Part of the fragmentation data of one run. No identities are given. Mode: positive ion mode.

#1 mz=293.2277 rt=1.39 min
# ++++ > 70 %
160.1352
# ++ 10–30 %
142.1239,161.1422,273.2221
# + ≤ 10 %
114.0905,119.0883,120.0545,146.0739,158.9240,178.9245,187.9859,211.9840,228.1199,232.9180,236.9014,237.0484,270.9043,277.2231

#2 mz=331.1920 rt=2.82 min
# ++++ > 70 %
329.1978
# +++ 30–70 %
189.1228,266.0038,288.0599,288.1303
# ++ 10–30 %
125.1088,136.1189,149.0644,149.1300,193.0870,212.9729,245.8863,256.1327,256.2251,289.0296,317.2574,329.1371,329.2443

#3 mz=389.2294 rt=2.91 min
# ++++ > 70 %
387.2309
# +++ 30–70 %
149.0225,167.0338,283.0990
# ++ 10–30 %
77.0237,130.0424,150.0233,179.0683,198.9715,217.1256,255.1622,307.0367,313.8777,320.2276,332.2216,373.1897,385.1460,386.9735

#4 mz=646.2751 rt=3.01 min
# ++++ > 70 %
628.3009
# +++ 30–70 %
630.2979
# ++ 10–30 %
276.1585,629.3038,631.3017
# + ≤ 10 %
116.0718,161.0949,191.1095,224.0477,244.1340,277.1670,280.1078,282.1069,286.9190,377.2057,462.1775,559.1982,560.2931

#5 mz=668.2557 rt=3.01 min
# ++++ > 70 %
339.1509,422.1868
# +++ 30–70 %
588.2907,633.3282
# ++ 10–30 %
207.0838,242.1019,243.0208,249.0797,270.1223,325.1367,357.0103,407.1760,423.1944,560.2567,585.2551,586.2690,616.6710,632.3124

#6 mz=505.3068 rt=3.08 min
# ++++ > 70 %
267.0498,268.9948,361.2375,391.1258,436.8845,503.1786
# +++ 30–70 %
199.1455,222.9081,308.8596,326.9035,393.1790,412.9707,425.8942,436.9760,452.9864,461.9161,491.3169,503.1339

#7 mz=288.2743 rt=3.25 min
# ++++ > 70 %
286.3092
# +++ 30–70 %
120.1021,161.0939,201.0773,238.1496,242.1092,273.2189,276.9811
# ++ 10–30 %
116.1080,140.1096,183.0635,212.2444,224.9748,227.1770,228.9773,237.0961,253.2012,266.0717

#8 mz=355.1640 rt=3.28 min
# ++++ > 70 %
189.0864
# ++ 10–30 %
190.0900
# + ≤ 10 %
187.0350,188.1171,189.2242,191.0407,219.0890,224.0984,225.1065,238.8968,245.1397,253.1320,271.1405,288.9113,321.0877,337.1659,349.2129,353.3012

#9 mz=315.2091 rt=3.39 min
# ++++ > 70 %
313.2127
# +++ 30–70 %
107.0847,158.9616,189.1308,203.0795,220.9040,231.1385,267.9122,269.1350,271.2023,313.1137,313.1635,313.3312

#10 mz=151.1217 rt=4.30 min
# ++++ > 70 %
135.1045
# +++ 30–70 %
120.0808
# ++ 10–30 %
121.0291,132.0038,132.0678,134.0941,136.1065

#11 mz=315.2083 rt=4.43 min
# ++++ > 70 %
253.2521,313.2100
# +++ 30–70 %
107.9618,153.0561,172.0912,177.8215,179.1749,186.9560,213.9585,214.0867,248.9006,249.9094,251.0779,263.2359,269.1712,271.2648,284.9133,290.0997

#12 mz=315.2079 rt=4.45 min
# ++++ > 70 %
313.2088
# +++ 30–70 %
109.0647,140.9344,161.1319,238.9367,242.0042,251.2010,254.8858,272.0258,296.3014,305.1532,311.1864
# ++ 10–30 %
130.9586,189.1255,201.0937,216.9234,270.9306,281.2411

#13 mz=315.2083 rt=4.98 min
# ++++ > 70 %
313.2111
# ++ 10–30 %
104.0364,117.9814,125.0577,158.9243,167.0744,177.9757,210.0500,245.2660,249.9177,258.2777,271.1308,272.0786,275.0344,283.8834,292.1543,307.1104,313.1729

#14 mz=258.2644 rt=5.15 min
# ++++ > 70 %
119.9110,133.0854,169.0223,169.0870,174.1393,198.9495,213.1855,234.0255,239.1465,239.9442,240.1539
# +++ 30–70 %
160.9858,181.9913,193.0847,199.1236,202.9951,256.1493,256.2617

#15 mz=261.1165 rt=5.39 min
# ++++ > 70 %
259.2787
# +++ 30–70 %
72.9315,127.1068,143.9987,151.9994,162.9459,180.9509,185.1132,219.0979,219.9353,223.1700,241.0171,242.9806,246.2299

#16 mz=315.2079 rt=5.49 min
# ++++ > 70 %
313.1789,313.2122
# +++ 30–70 %
58.9561,107.9621,144.0012,161.0641,171.0074,181.1118,224.8800,257.1503,280.2640

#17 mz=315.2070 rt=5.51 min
# ++++ > 70 %
164.9539,313.2053
# +++ 30–70 %
133.0690,137.0564,137.8940,176.9366,189.0163,229.0772,231.8900,232.9245,238.1287,255.0545,270.1945,272.9493,275.0509,297.1691,313.1382

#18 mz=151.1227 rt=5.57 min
# ++++ > 70 %
135.1031
# +++ 30–70 %
134.0944
# ++ 10–30 %
94.0671,119.0733,120.0818,128.0036,132.0839,135.1456,136.1085
# + ≤ 10 %
93.0700,95.0482,135.0091

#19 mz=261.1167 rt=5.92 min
# ++++ > 70 %
164.9742,175.0093,202.1168,245.2192,258.2873,259.2805
# +++ 30–70 %
148.1112,187.0596,200.0990,219.0967,244.1701,259.0394,259.1071

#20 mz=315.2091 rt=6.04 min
# ++++ > 70 %
313.2080
# +++ 30–70 %
111.0188,123.0783,158.8917,165.1277,171.0046,180.0686,199.1375,218.9478,231.0846,241.0704,257.9261,276.0453,278.1853,278.9061,294.0692,313.1615,313.2353

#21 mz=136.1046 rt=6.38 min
# ++++ > 70 %
121.0883
# +++ 30–70 %
91.0535,92.0837,118.0633,134.1179
# ++ 10–30 %
106.0658,107.0702,111.0899,118.9646,119.0579,120.0800,122.0910

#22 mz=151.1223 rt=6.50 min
# ++++ > 70 %
135.1048
# +++ 30–70 %
134.0971
# ++ 10–30 %
105.0684,121.0290,136.1062
# + ≤ 10 %
106.0678,120.0795,132.0883,149.0231

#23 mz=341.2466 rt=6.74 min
# ++++ > 70 %
238.1899,339.1951
# +++ 30–70 %
119.0689,131.0657,133.0875,136.0099,177.1217,185.1023,199.0446,221.1170,289.1820,292.9132,297.1964,297.9653,302.9464,325.1539,327.6959,329.1927

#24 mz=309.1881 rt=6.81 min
# ++++ > 70 %
307.2283
# +++ 30–70 %
115.0748,149.0247,152.9405,192.1150,195.0499,199.1766,204.8932,215.0458,221.1558,225.9163,252.0977,265.9422,307.1485,307.1925

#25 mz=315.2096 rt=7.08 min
# ++++ > 70 %
313.2149
# +++ 30–70 %
117.0751,124.0892,132.0815,155.9850,178.9911,219.1007,229.0558,232.9789,249.9079,257.1561,261.2540,313.1343,313.1748

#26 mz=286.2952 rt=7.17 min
# ++++ > 70 %
284.2962,284.3321
# +++ 30–70 %
123.9739,149.1300,220.9321,240.2426,251.1315,268.3009,276.7859
# ++ 10–30 %
135.0020,146.0018,159.1374,161.1293,163.1515,209.2227,222.9973,261.2410,284.1747

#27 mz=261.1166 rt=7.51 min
# ++++ > 70 %
101.0580,202.1339
# +++ 30–70 %
131.0112,138.0530,151.1493,171.1165,188.0463,192.9408,203.0913,218.1241,218.9420,258.2715,259.0728,259.1156,259.1534,259.2790

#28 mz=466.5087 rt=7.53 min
# ++++ > 70 %
143.0712,167.0667,306.9431,382.2707,459.1581,463.2914,463.3766,464.2766,464.7098
# +++ 30–70 %
173.0876,214.1830,221.0938,317.1763,353.8890,412.3246,419.1781,422.1495,427.2184

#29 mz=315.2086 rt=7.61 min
# ++++ > 70 %
313.2080
# +++ 30–70 %
107.0827,169.1279,194.8969,202.0430,203.0569,213.9177,214.9215,235.1282,254.2855,272.2949,274.9679,305.1009,312.0750,313.1130,313.1740

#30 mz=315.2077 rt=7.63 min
# ++++ > 70 %
187.8988,188.9861,199.1345,281.2405,286.9258,313.2112
# +++ 30–70 %
113.9631,114.0651,171.0019,191.9385,232.9274,253.9178,264.2380,291.0939,299.2446,313.0958,313.1768,313.3634

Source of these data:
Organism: Cyanobacteria
Acquired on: maXis
Preparation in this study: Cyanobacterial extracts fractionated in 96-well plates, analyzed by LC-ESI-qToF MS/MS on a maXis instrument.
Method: LC-ESI-qToF MS/MS, maXis
Data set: Cyanobacteria
